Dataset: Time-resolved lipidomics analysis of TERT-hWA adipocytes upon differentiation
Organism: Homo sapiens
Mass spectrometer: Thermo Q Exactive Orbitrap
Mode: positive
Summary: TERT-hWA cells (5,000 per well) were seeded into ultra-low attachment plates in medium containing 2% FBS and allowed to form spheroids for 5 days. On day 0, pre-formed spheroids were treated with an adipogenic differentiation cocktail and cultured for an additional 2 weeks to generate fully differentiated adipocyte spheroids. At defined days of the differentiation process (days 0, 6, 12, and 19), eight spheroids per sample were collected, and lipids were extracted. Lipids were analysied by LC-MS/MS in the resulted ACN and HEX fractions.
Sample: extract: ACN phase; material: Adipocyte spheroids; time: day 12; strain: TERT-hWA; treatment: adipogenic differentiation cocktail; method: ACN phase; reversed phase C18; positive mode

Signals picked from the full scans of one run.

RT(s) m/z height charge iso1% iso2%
146 485.357 1.9e5 - - -
146 764.516 1.1e5 - - -
146 544.341 8.9e4 - - -
146 269.190 6.3e4 - - -
146 492.365 5.9e4 - - -
146 258.243 4.9e4 - - -
146 394.296 4.9e4 - - -
146 372.348 4.6e4 - - -
148 720.490 1.0e5 - - -
148 530.406 8.4e4 - - -
148 429.319 7.1e4 - - -
148 454.374 5.7e4 - - -
148 334.295 3.8e4 - - -
151 368.280 1.6e5 - - -
151 323.222 1.6e5 - - -
151 418.296 1.2e5 - - -
151 584.438 6.9e4 - - -
151 358.368 4.7e4 - - -
151 346.274 3.1e4 - - -
154 820.600 1.7e5 - - -
154 520.341 1.2e5 1 30 -
154 356.389 8.8e4 - - -
154 340.249 8.7e4 - - -
154 480.354 8.0e4 1 30 -
154 410.348 6.1e4 - - -
154 412.306 5.4e4 - - -
154 309.204 4.8e4 - - -
154 324.290 4.4e4 - - -
154 293.248 4.2e4 - - -
154 350.306 4.0e4 - - -
154 273.225 3.4e4 - - -
156 453.326 1.2e5 - - -
156 376.343 1.1e5 - - -
156 540.412 1.0e5 - - -
156 419.278 7.1e4 - - -
156 291.232 5.3e4 - - -
156 294.879 3.4e4 - - -
156 834.616 3.1e4 - - -
156 285.064 3.1e4 - - -
156 747.567 2.8e4 - - -
156 336.238 2.0e4 - - -
159 385.179 1.3e5 - - -
159 366.322 1.1e5 - - -
159 311.220 6.2e4 - - -
159 453.166 5.7e4 - - -
159 306.264 4.5e4 - - -
159 478.293 4.3e4 - - -
159 536.166 4.1e4 - - -
159 790.589 3.8e4 - - -
162 496.385 1.2e5 - - -
162 380.280 1.2e5 - - -
162 352.248 7.6e4 - - -
162 442.335 5.6e4 - - -
162 316.285 5.5e4 - - -
162 504.307 5.3e4 - - -
162 307.191 3.5e4 - - -
162 560.416 3.4e4 - - -
162 436.307 2.9e4 - - -
162 327.230 2.5e4 - - -
164 347.199 1.6e5 1 24 -
164 398.308 4.8e4 - - -
164 285.243 3.4e4 - - -
164 329.325 2.8e4 - - -
164 276.262 2.8e4 - - -
164 496.827 2.6e4 - - -
167 452.358 1.3e5 - - -
167 298.347 5.3e4 - - -
167 323.299 4.2e4 - - -
167 311.295 4.1e4 - - -
167 703.540 3.7e4 - - -
167 344.280 2.4e4 - - -
167 420.812 2.3e4 - - -
170 405.264 1.5e5 - - -
170 283.225 6.9e4 - - -
170 515.385 6.3e4 - - -
170 516.390 4.3e4 - - -
170 560.873 2.9e4 - - -
170 355.369 2.6e4 - - -
172 261.243 1.4e5 - - -
172 278.269 9.8e4 - - -
172 508.342 5.9e4 - - -
172 472.364 3.6e4 - - -
172 309.242 2.9e4 - - -
175 408.333 1.7e5 - - -
175 508.857 5.9e4 - - -
175 418.353 5.5e4 - - -
175 436.364 4.3e4 - - -
175 394.259 4.0e4 - - -
175 264.929 2.4e4 - - -
178 343.227 1.2e5 - - -
178 306.852 1.2e5 - - -
178 372.882 9.4e4 - - -
178 380.199 7.4e4 - - -
178 356.910 6.9e4 - - -
178 378.301 6.6e4 - - -
178 385.154 6.3e4 - - -
178 746.563 5.8e4 - - -
178 430.841 5.8e4 - - -
178 428.338 4.6e4 - - -
178 566.815 3.0e4 - - -
178 360.239 2.7e4 - - -
178 708.821 2.5e4 - - -
180 388.270 1.1e5 - - -
180 702.537 8.8e4 - - -
180 412.343 6.6e4 - - -
180 310.851 3.6e4 - - -
180 378.839 3.3e4 - - -
180 400.343 2.9e4 - - -
180 634.802 2.2e4 - - -
183 399.359 1.7e5 - - -
183 384.311 1.0e5 - - -
183 372.348 3.6e4 - - -
183 648.424 3.1e4 - - -
183 317.886 2.5e4 - - -
183 554.786 2.4e4 - - -
183 550.844 2.4e4 - - -
183 375.845 2.0e4 - - -
186 364.306 2.0e5 - - -
186 430.317 1.4e5 - - -
186 328.321 1.2e5 - - -
186 658.511 1.2e5 1 44 -
186 368.316 7.8e4 - - -
186 340.285 7.7e4 - - -
186 345.240 7.1e4 - - -
186 392.337 6.5e4 - - -
186 498.828 4.2e4 - - -
186 261.110 2.5e4 - - -
186 514.814 2.5e4 - - -
186 332.243 2.5e4 - - -
188 614.485 1.9e5 1 34 -
188 428.374 1.0e5 - - -
188 401.233 8.1e4 - - -
188 424.897 6.5e4 - - -
188 400.168 5.8e4 - - -
188 374.839 4.7e4 - - -
188 321.206 3.2e4 - - -
191 304.895 1.3e5 - - -
191 418.259 1.1e5 - - -
191 501.264 8.8e4 - - -
191 412.306 7.4e4 - - -
191 366.264 4.1e4 - - -
191 616.817 2.8e4 - - -
191 486.798 2.7e4 - - -
191 275.237 2.4e4 - - -
194 376.191 1.5e5 - - -
194 578.349 1.1e5 - - -
194 456.230 1.0e5 1 30 -
194 571.462 9.7e4 - - -
194 560.416 7.5e4 - - -
194 360.363 7.3e4 - - -
194 342.337 5.5e4 - - -
194 284.222 2.1e4 - - -
196 463.131 2.0e5 - - -
196 329.245 1.3e5 - - -
196 320.280 7.5e4 - - -
196 289.253 7.5e4 - - -
196 348.311 5.7e4 - - -
196 301.901 2.7e4 - - -
199 297.279 4.2e4 - - -
199 336.290 3.4e4 - - -
199 586.311 3.0e4 - - -
202 550.376 1.6e5 - - -
202 328.358 1.6e5 - - -
202 516.391 1.3e5 - - -
202 341.266 1.2e5 - - -
202 687.357 9.4e4 1 34 -
202 609.341 8.2e4 - - -
202 671.331 5.9e4 - - -
202 555.397 3.3e4 - - -
202 445.236 3.0e4 - - -
202 314.233 2.8e4 - - -
202 484.412 2.8e4 - - -
202 601.472 2.5e4 - - -
202 272.945 2.4e4 - - -
204 427.246 1.8e5 1 36 -
204 405.264 1.4e5 - - -
204 567.356 1.1e5 - - -
204 529.346 1.0e5 - - -
204 527.387 9.5e4 - - -
204 544.337 8.0e4 - - -
204 368.280 6.9e4 - - -
204 432.369 6.9e4 - - -
204 755.343 5.9e4 - - -
204 396.311 5.3e4 - - -
204 409.293 4.8e4 - - -
204 273.221 4.4e4 - - -
204 418.810 3.7e4 - - -
204 336.238 3.5e4 - - -
204 276.217 2.7e4 - - -
204 269.175 2.6e4 - - -
204 644.833 2.4e4 - - -
207 356.316 4.5e4 - - -
207 310.223 3.8e4 - - -
210 509.335 1.6e5 - - -
210 486.346 1.5e5 - - -
210 466.411 6.9e4 - - -
210 418.317 6.6e4 - - -
210 261.222 3.3e4 - - -
210 420.259 3.1e4 - - -
210 550.844 2.3e4 - - -
212 636.424 1.6e5 1 35 -
212 311.256 1.4e5 - - -
212 472.364 1.4e5 - - -
212 341.210 1.3e5 - - -
212 448.364 9.1e4 - - -
212 330.337 8.7e4 - - -
212 258.170 2.9e4 - - -
212 290.135 2.1e4 - - -
215 422.385 1.3e5 1 28 -
215 455.346 8.7e4 - - -
215 377.326 7.3e4 - - -
215 329.361 4.0e4 - - -
215 376.233 2.8e4 - - -
215 323.190 2.4e4 - - -
218 424.306 6.1e4 - - -
220 659.288 1.5e5 - - -
220 637.306 1.0e5 - - -
220 389.269 8.7e4 - - -
220 446.826 2.9e4 - - -
220 340.212 2.4e4 - - -
223 333.300 1.3e5 - - -
223 428.338 1.1e5 - - -
223 411.172 5.4e4 - - -
223 539.320 4.6e4 - - -
223 422.348 4.2e4 - - -
223 360.238 2.4e4 - - -
223 564.814 2.3e4 - - -
223 294.192 2.1e4 - - -
225 304.176 2.7e4 - - -
225 394.296 2.6e4 - - -
228 578.349 1.5e5 - - -
228 760.579 1.4e5 - - -
228 356.353 7.4e4 - - -
228 480.353 7.0e4 - - -
231 391.204 1.4e5 1 26 -
231 378.901 3.4e4 - - -
231 413.186 3.4e4 - - -
233 716.553 1.7e5 - - -
233 614.333 1.0e5 - - -
233 468.333 4.6e4 - - -
233 311.295 4.0e4 - - -
236 524.375 1.4e5 3 77 -
236 482.361 5.4e4 - - -
239 446.348 1.8e5 - - -
239 509.699 1.4e5 - - -
239 474.379 1.3e5 - - -
239 777.545 1.2e5 2 87 -
239 510.355 7.9e4 - - -
239 344.317 7.4e4 - - -
239 384.311 7.0e4 - - -
239 576.845 4.6e4 - - -
239 307.857 4.0e4 - - -
239 275.237 3.7e4 - - -
239 272.150 3.7e4 - - -
239 306.192 3.4e4 - - -
239 284.207 3.4e4 - - -
239 457.277 3.3e4 - - -
239 285.221 2.9e4 - - -
239 251.127 2.7e4 - - -
241 460.363 2.0e5 - - -
241 432.363 1.9e5 - - -
241 755.532 1.6e5 - - -
241 290.867 1.5e5 - - -
241 440.870 9.9e4 - - -
241 355.281 5.9e4 - - -
241 359.254 5.6e4 - - -
241 352.233 4.3e4 - - -
241 401.411 4.2e4 - - -
241 320.280 3.7e4 - - -
241 285.064 3.7e4 - - -
241 560.873 3.6e4 - - -
241 388.255 3.3e4 - - -
241 295.957 2.9e4 - - -
241 266.196 2.7e4 - - -
244 733.519 2.0e5 2 104 -
244 373.238 1.8e5 - - -
244 425.267 1.2e5 - - -
244 447.249 1.1e5 - - -
244 495.024 7.6e4 - - -
244 478.439 6.8e4 - - -
244 299.258 5.5e4 - - -
244 566.814 3.5e4 - - -
244 408.260 3.2e4 - - -
244 442.828 2.9e4 - - -
247 650.440 2.0e5 1 35 -
247 413.288 1.2e5 - - -
249 301.293 3.6e4 - - -
249 423.291 2.9e4 - - -
249 297.279 2.3e4 - - -
252 371.220 1.2e5 - - -
252 271.033 4.7e4 - - -
252 273.221 3.9e4 - - -
252 334.295 3.5e4 - - -
252 457.294 3.2e4 - - -
252 310.913 2.4e4 - - -
255 389.209 7.9e4 - - -
255 422.348 3.4e4 - - -
255 380.199 2.7e4 - - -
255 310.851 2.5e4 - - -
257 400.379 3.8e4 - - -
260 574.375 1.5e5 - - -
260 354.337 9.9e4 - - -
260 376.319 9.1e4 - - -
260 399.395 8.1e4 - - -
260 267.159 2.7e4 - - -
260 427.246 2.4e4 - - -
260 644.832 2.4e4 - - -
263 358.332 9.6e4 - - -
263 504.370 7.6e4 - - -
263 371.102 6.9e4 - - -
263 385.379 6.9e4 - - -
263 370.369 3.3e4 - - -
263 372.348 2.8e4 - - -
265 427.390 8.2e4 - - -
265 330.301 5.9e4 - - -
265 335.256 3.1e4 - - -
265 292.212 3.0e4 - - -
265 267.121 2.8e4 - - -
265 276.217 2.8e4 - - -
268 441.300 1.1e5 - - -
268 420.260 3.0e4 - - -
268 378.335 2.9e4 - - -
268 332.243 2.3e4 - - -
271 436.400 1.4e5 - - -
271 1052.769 1.2e5 - - -
271 488.375 6.0e4 - - -
271 486.359 4.4e4 - - -
271 330.228 2.7e4 - - -
274 391.342 7.8e4 - - -
274 355.227 7.0e4 - - -
274 269.075 4.5e4 - - -
274 313.162 2.8e4 - - -
274 285.131 2.5e4 - - -
276 1008.742 1.5e5 - - -
276 550.388 4.0e4 - - -
276 308.207 2.6e4 - - -
279 964.715 2.0e5 1 51 -
279 425.306 1.2e5 - - -
279 546.355 7.4e4 - - -
279 492.885 5.5e4 - - -
279 360.238 3.1e4 - - -
279 276.181 2.9e4 - - -
279 299.258 2.9e4 - - -
279 399.178 2.8e4 - - -
279 554.786 2.7e4 - - -
279 688.763 2.5e4 - - -
282 365.346 1.4e5 - - -
282 347.316 1.3e5 - - -
282 369.298 4.8e4 - - -
284 363.253 1.6e5 1 24 -
284 482.325 1.1e5 - - -
284 385.235 9.3e4 - - -
284 480.389 3.4e4 - - -
284 470.813 3.3e4 - - -
284 302.233 3.0e4 - - -
284 422.304 2.7e4 - - -
287 386.326 1.4e5 - - -
287 320.207 3.5e4 - - -
287 271.227 3.3e4 - - -
287 330.264 3.3e4 - - -
287 376.233 3.0e4 - - -
290 325.272 8.6e4 - - -
290 379.282 7.5e4 - - -
290 374.254 2.4e4 - - -
292 390.196 1.5e5 - - -
292 430.409 5.0e4 - - -
292 344.207 2.4e4 - - -
295 548.394 2.0e5 3 88 -
295 376.060 7.8e4 - - -
295 473.382 7.0e4 - - -
295 286.202 3.9e4 - - -
295 284.186 3.9e4 - - -
295 251.127 3.7e4 - - -
295 294.192 2.9e4 - - -
298 791.561 1.8e5 2 88 -
298 533.719 1.5e5 3 116 -
298 450.380 5.5e4 - - -
298 620.776 3.3e4 - - -
298 252.181 3.3e4 - - -
298 327.382 3.1e4 - - -
298 375.844 2.8e4 - - -
300 769.548 2.0e5 2 86 -
300 519.378 1.6e5 - - -
300 444.287 4.6e4 - - -
303 504.368 1.2e5 - - -
303 934.567 3.5e4 - - -
306 384.348 1.7e5 1 29 -
306 429.406 1.4e5 - - -
306 356.280 1.2e5 - - -
306 406.352 5.7e4 - - -
306 468.816 4.2e4 - - -
306 272.222 4.2e4 - - -
306 310.913 3.2e4 - - -
308 406.330 1.8e5 1 26 -
308 798.586 8.9e4 - - -
308 271.227 5.4e4 - - -
308 373.140 5.2e4 - - -
311 340.394 1.5e5 1 27 -
311 911.529 5.0e4 - - -
311 906.573 4.2e4 - - -
